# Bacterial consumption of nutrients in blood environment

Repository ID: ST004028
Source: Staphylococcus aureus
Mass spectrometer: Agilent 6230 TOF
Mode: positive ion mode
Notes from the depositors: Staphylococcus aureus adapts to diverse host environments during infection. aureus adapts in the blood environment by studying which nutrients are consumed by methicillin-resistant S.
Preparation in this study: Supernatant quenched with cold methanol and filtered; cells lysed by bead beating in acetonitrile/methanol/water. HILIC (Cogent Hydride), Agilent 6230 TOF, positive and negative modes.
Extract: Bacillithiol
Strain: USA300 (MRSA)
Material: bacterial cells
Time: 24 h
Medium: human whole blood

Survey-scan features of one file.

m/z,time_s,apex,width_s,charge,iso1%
148.100,47,1.0e5,30,-,-
148.130,54,6.9e4,23,-,-
616.454,57,7.3e4,13,-,-
546.340,58,2.3e5,7,-,-
405.251,58,5.9e4,6,-,-
547.355,59,1.9e5,6,1,31
533.347,59,1.7e5,6,1,35
545.345,59,1.0e5,5,-,-
637.313,60,9.0e4,5,-,-
504.330,60,6.0e4,15,-,-
696.348,60,5.9e4,6,1,67
406.259,61,2.6e5,7,1,30
429.376,61,2.3e5,8,-,-
430.382,61,1.2e5,9,1,26
259.197,61,1.0e5,7,-,-
617.471,61,7.1e4,7,1,38
563.429,61,6.2e4,6,1,36
391.290,62,7.6e6,7,1,27
520.440,62,3.3e5,8,1,46
363.177,62,3.0e5,7,1,24
803.544,62,1.3e5,7,1,53
663.457,62,1.0e5,10,1,49
421.221,62,9.8e4,6,1,45
473.326,62,6.9e4,7,-,-
249.118,62,6.0e4,7,-,-
619.489,62,5.8e4,7,1,40
305.252,62,5.6e4,5,-,-
279.164,63,2.5e6,8,1,18
105.042,63,1.1e6,36,1,5
122.057,63,9.5e5,36,1,6
331.196,63,8.5e5,7,1,22
64.016,63,6.2e5,35,1,3
81.031,63,3.5e5,35,1,4
413.272,63,3.2e5,8,1,34
454.298,63,2.9e5,8,1,31
149.025,63,2.9e5,8,1,8
199.176,63,2.2e5,9,-,-
139.074,63,2.1e5,35,-,-
492.329,63,1.4e5,8,1,37
471.314,63,1.4e5,8,1,31
429.247,63,1.3e5,8,1,33
167.037,63,1.2e5,8,-,-
303.237,63,1.1e5,8,1,26
251.051,63,7.1e4,7,-,-
239.173,63,6.4e4,5,-,-
179.109,63,5.9e4,12,-,-
287.235,63,5.7e4,8,-,-
250.123,64,1.9e6,7,1,16
563.270,64,2.5e5,7,1,39
266.155,64,1.4e5,7,-,-
180.103,64,8.0e4,9,-,-
249.189,64,7.0e4,7,-,-
223.100,65,2.5e5,8,-,-
195.109,65,1.5e5,7,1,19
217.184,65,1.1e5,8,-,-
227.202,65,7.1e4,7,-,-
225.096,65,5.6e4,6,-,-
267.179,66,2.7e5,6,1,15
415.218,66,2.2e5,8,1,27
505.412,66,1.1e5,6,-,-
191.180,66,9.4e4,5,-,-
197.155,66,7.6e4,9,-,-
396.329,66,6.8e4,7,-,-
398.249,66,6.7e4,6,-,-
432.243,67,8.9e5,6,1,28
369.356,67,8.3e5,17,1,30
453.173,67,5.5e5,7,1,26
353.232,67,5.3e5,8,1,23
437.199,67,4.9e5,6,1,28
544.367,67,3.8e5,5,1,36
336.328,67,6.7e4,7,-,-
404.213,68,2.1e5,7,-,-
425.146,68,1.4e5,6,-,-
516.337,68,8.6e4,6,-,-
180.099,68,7.9e4,5,-,-
326.309,68,6.6e4,6,-,-
480.217,69,1.4e5,7,-,-
146.069,69,1.2e5,14,-,-
286.150,69,1.1e5,8,-,-
443.329,69,6.2e4,8,-,-
300.293,69,5.8e4,4,-,-
139.112,70,1.9e5,8,1,11
315.140,70,1.6e5,5,-,-
513.144,70,7.0e4,6,-,-
371.247,71,3.1e5,5,1,22
339.122,71,1.0e5,5,-,-
317.141,71,8.7e4,8,-,-
349.266,71,8.5e4,5,-,-
244.196,71,5.9e4,6,-,-
166.089,72,3.7e5,8,1,12
361.145,72,1.9e5,7,1,22
208.100,72,1.5e5,7,1,21
245.133,72,1.5e5,6,-,-
163.087,72,1.2e5,23,-,-
228.200,72,1.1e5,6,-,-
172.177,72,8.5e4,5,-,-
322.083,72,7.6e4,8,-,-
271.190,73,1.1e5,8,1,18
249.209,73,1.0e5,6,-,-
450.325,73,8.7e4,8,-,-
792.606,74,1.4e5,25,1,55
174.117,74,1.3e5,7,-,-
110.097,74,1.2e5,8,-,-
57.070,74,7.6e4,40,-,-
403.237,74,5.6e4,8,1,34
152.072,75,4.4e5,7,-,-
145.123,75,2.3e5,8,-,-
127.112,75,1.6e5,10,-,-
121.119,75,1.5e5,57,-,-
83.061,75,8.8e4,55,-,-
148.132,75,8.2e4,6,-,-
192.071,76,1.2e5,7,-,-
177.149,76,6.5e4,20,-,-
160.134,77,2.8e5,42,-,-
160.098,77,2.0e5,6,-,-
212.097,77,1.9e5,7,-,-
163.132,77,1.4e5,8,-,-
109.101,77,1.3e5,10,-,-
180.104,77,9.5e4,14,-,-
157.127,77,5.7e4,15,-,-
117.091,78,7.8e6,55,-,-
100.076,78,2.2e6,55,-,-
102.092,78,1.0e6,54,1,7
105.090,78,8.3e5,55,-,-
122.094,78,8.2e5,42,-,-
88.076,78,7.4e5,55,-,-
295.292,78,6.5e5,9,1,19
287.106,78,5.0e5,7,1,16
303.079,78,4.4e5,8,1,15
75.044,78,3.7e5,54,1,5
113.096,78,2.9e5,9,-,-
143.119,78,2.5e5,54,-,-
133.088,78,2.5e5,55,-,-
265.123,78,2.0e5,8,-,-
368.244,78,1.7e5,10,-,-
394.275,78,1.6e5,4,-,-
146.118,78,1.6e5,52,-,-
149.082,78,1.1e5,12,1,14
196.100,78,1.0e5,8,-,-
131.106,78,9.3e4,53,-,-
229.145,78,8.9e4,10,-,-
148.126,78,8.9e4,8,-,-
123.094,78,8.6e4,5,-,-
287.225,78,7.8e4,8,-,-
173.094,78,6.4e4,13,-,-
328.132,78,6.1e4,6,-,-
111.117,79,1.3e6,13,1,10
129.125,79,7.5e5,12,-,-
170.156,79,3.7e5,13,-,-
187.171,79,2.0e5,13,-,-
132.067,79,1.9e5,13,-,-
69.070,79,1.8e5,22,-,-
385.225,79,1.2e5,9,1,22
133.119,79,1.1e5,43,-,-
73.065,79,1.0e5,55,-,-
149.116,79,6.9e4,16,-,-
55.053,79,6.4e4,22,-,-
207.163,79,6.1e4,8,-,-
220.121,80,4.6e5,13,1,12
537.398,80,1.3e5,11,-,-
541.398,80,7.8e4,8,1,32
483.357,81,1.8e5,14,1,29
245.132,81,1.5e5,15,1,19
242.104,81,1.2e5,8,-,-
553.375,81,8.6e4,16,1,34
79.990,82,5.5e5,26,-,-
97.005,82,3.3e5,26,1,3
425.316,82,3.0e5,14,-,-
138.033,82,1.3e5,19,-,-
121.016,82,1.1e5,28,-,-
146.074,82,8.6e4,18,-,-
190.109,83,1.2e5,17,-,-
690.112,84,3.3e5,9,1,41
309.232,84,2.7e5,13,1,19
674.139,84,2.3e5,9,1,40
229.111,84,1.1e5,6,-,-
269.190,84,6.1e4,13,-,-
215.129,85,1.7e5,13,-,-
669.183,85,7.1e4,8,1,49
193.147,86,1.1e5,6,-,-
135.104,86,8.9e4,20,-,-
148.132,86,7.3e4,5,-,-
127.051,88,7.5e4,13,-,-
447.298,90,7.6e5,6,1,24
84.081,90,6.6e5,55,-,-
505.339,90,3.7e5,6,1,26
211.147,90,3.1e5,15,1,16
178.126,90,1.6e5,25,-,-
563.380,90,1.2e5,6,1,33
521.314,90,8.8e4,6,1,30
194.122,90,8.0e4,16,-,-
500.383,90,7.2e4,15,1,35
443.341,90,6.1e4,26,1,25
130.051,91,2.7e6,8,1,7
188.095,91,1.4e6,15,1,11
389.256,91,9.6e5,6,1,20
273.172,91,7.2e5,6,1,14
876.294,91,6.3e5,5,1,56
171.079,91,6.2e5,15,-,-
516.248,91,4.7e5,4,1,40
